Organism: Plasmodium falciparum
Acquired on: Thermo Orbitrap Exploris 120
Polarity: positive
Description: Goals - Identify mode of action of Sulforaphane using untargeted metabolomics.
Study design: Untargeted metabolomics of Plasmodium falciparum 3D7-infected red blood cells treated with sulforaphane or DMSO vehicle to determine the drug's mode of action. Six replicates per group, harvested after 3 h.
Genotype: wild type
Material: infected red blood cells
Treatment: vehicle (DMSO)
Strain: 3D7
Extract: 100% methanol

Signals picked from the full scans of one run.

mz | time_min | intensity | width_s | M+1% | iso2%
726.288 | 8.04 | 3.1e5 | 5 | - | -
855.226 | 8.05 | 3.4e5 | 8 | - | -
885.409 | 8.05 | 3.2e5 | 34 | - | -
760.221 | 8.05 | 3.2e5 | 9 | - | -
213.087 | 8.05 | 2.8e5 | 15 | - | -
329.194 | 8.05 | 2.3e5 | 7 | - | -
342.266 | 8.05 | 2.3e5 | 8 | - | -
285.241 | 8.07 | 5.4e5 | 8 | - | -
940.897 | 8.07 | 3.2e5 | 7 | - | -
174.128 | 8.07 | 3.2e5 | 10 | - | -
130.050 | 8.07 | 2.7e5 | 6 | - | -
853.330 | 8.07 | 2.3e5 | 11 | - | -
145.134 | 8.08 | 1.1e6 | 11 | - | -
739.282 | 8.08 | 5.4e5 | 8 | - | -
753.260 | 8.08 | 5.1e5 | 22 | - | -
965.393 | 8.08 | 4.8e5 | 6 | - | -
239.125 | 8.10 | 1.4e6 | 8 | - | -
102.128 | 8.10 | 9.6e5 | 49 | - | -
684.581 | 8.10 | 9.1e5 | 8 | - | -
689.296 | 8.10 | 8.0e5 | 40 | - | -
477.173 | 8.10 | 6.8e5 | 12 | - | -
239.060 | 8.10 | 5.7e5 | 8 | - | -
820.847 | 8.10 | 5.4e5 | 31 | 56 | -
964.393 | 8.10 | 4.6e5 | 14 | - | -
239.021 | 8.10 | 3.0e5 | 15 | - | -
112.050 | 8.10 | 2.7e5 | 9 | - | -
76.076 | 8.10 | 2.7e5 | 7 | - | -
239.165 | 8.11 | 4.6e5 | 20 | - | -
818.367 | 8.11 | 3.1e5 | 37 | - | -
760.313 | 8.14 | 5.9e5 | 19 | - | -
144.102 | 8.16 | 1.7e6 | 12 | - | -
88.076 | 8.16 | 7.0e5 | 5 | - | -
195.123 | 8.16 | 3.7e5 | 46 | - | -
297.159 | 8.16 | 3.6e5 | 25 | - | -
337.679 | 8.17 | 2.0e6 | 15 | 34 | -
99.092 | 8.17 | 4.0e5 | 8 | - | -
684.883 | 8.17 | 3.7e5 | 8 | - | -
239.090 | 8.19 | 2.1e6 | 5 | - | -
422.178 | 8.19 | 7.7e5 | 20 | - | -
159.149 | 8.19 | 7.5e5 | 13 | - | -
211.593 | 8.19 | 6.7e5 | 15 | - | -
453.193 | 8.19 | 5.7e5 | 16 | - | -
698.255 | 8.19 | 4.8e5 | 12 | - | -
239.127 | 8.20 | 2.3e6 | 5 | - | -
477.175 | 8.20 | 1.8e6 | 13 | - | -
471.354 | 8.20 | 1.7e6 | 80 | 33 | -
481.206 | 8.20 | 1.2e6 | 24 | - | -
686.202 | 8.20 | 5.9e5 | 38 | - | -
855.726 | 8.20 | 5.5e5 | 16 | - | -
477.234 | 8.22 | 1.4e6 | 28 | - | -
715.805 | 8.22 | 7.1e5 | 19 | - | -
836.852 | 8.22 | 6.6e5 | 17 | - | -
848.397 | 8.22 | 6.2e5 | 7 | - | -
477.254 | 8.22 | 5.7e5 | 25 | - | -
152.038 | 8.22 | 5.5e5 | 9 | - | -
239.086 | 8.24 | 1.8e6 | 8 | - | -
780.851 | 8.24 | 1.5e6 | 12 | - | -
239.066 | 8.24 | 1.0e6 | 11 | - | -
243.105 | 8.24 | 7.8e5 | 15 | - | -
719.298 | 8.24 | 7.5e5 | 10 | - | -
239.153 | 8.24 | 7.3e5 | 15 | - | -
99.091 | 8.24 | 4.8e5 | 24 | - | -
477.147 | 8.24 | 3.7e5 | 8 | - | -
855.604 | 8.25 | 6.1e5 | 10 | - | -
1032.769 | 8.27 | 9.7e5 | 13 | 95 | -
79.590 | 8.27 | 9.2e5 | 23 | - | -
957.399 | 8.27 | 6.2e5 | 9 | - | -
133.105 | 8.28 | 2.3e6 | 14 | - | -
1033.436 | 8.28 | 1.3e6 | 15 | - | -
781.352 | 8.28 | 1.3e6 | 11 | 65 | -
480.213 | 8.28 | 9.4e5 | 22 | - | -
237.090 | 8.28 | 9.2e5 | 20 | - | -
242.099 | 8.28 | 8.4e5 | 16 | - | -
272.106 | 8.28 | 7.8e5 | 16 | - | -
584.439 | 8.28 | 7.2e5 | 15 | - | -
698.526 | 8.28 | 4.6e5 | 8 | - | -
475.190 | 8.28 | 4.0e5 | 13 | - | -
899.900 | 8.30 | 6.2e5 | 11 | 104 | -
119.302 | 8.30 | 4.3e5 | 22 | - | -
342.054 | 8.30 | 3.8e5 | 21 | - | -
419.214 | 8.30 | 3.7e5 | 14 | - | -
465.275 | 8.31 | 1.9e6 | 31 | - | -
836.353 | 8.31 | 1.3e6 | 9 | - | -
105.934 | 8.31 | 7.9e5 | 23 | - | -
81.977 | 8.31 | 5.5e5 | 14 | - | -
758.222 | 8.31 | 5.4e5 | 77 | - | -
79.701 | 8.31 | 3.9e5 | 24 | - | -
203.086 | 8.33 | 2.0e6 | 17 | - | -
1033.102 | 8.33 | 1.1e6 | 11 | 63 | -
76.076 | 8.33 | 6.5e5 | 11 | - | -
462.851 | 8.33 | 6.4e5 | 8 | - | -
99.092 | 8.33 | 5.8e5 | 16 | - | -
243.101 | 8.33 | 4.1e5 | 22 | - | -
239.194 | 8.33 | 3.7e5 | 8 | - | -
940.899 | 8.33 | 3.0e5 | 15 | - | -
106.046 | 8.33 | 2.5e5 | 9 | - | -
239.089 | 8.34 | 2.2e6 | 7 | - | -
239.137 | 8.34 | 1.5e6 | 16 | - | -
956.402 | 8.34 | 1.4e6 | 25 | - | -
481.196 | 8.34 | 1.0e6 | 26 | - | -
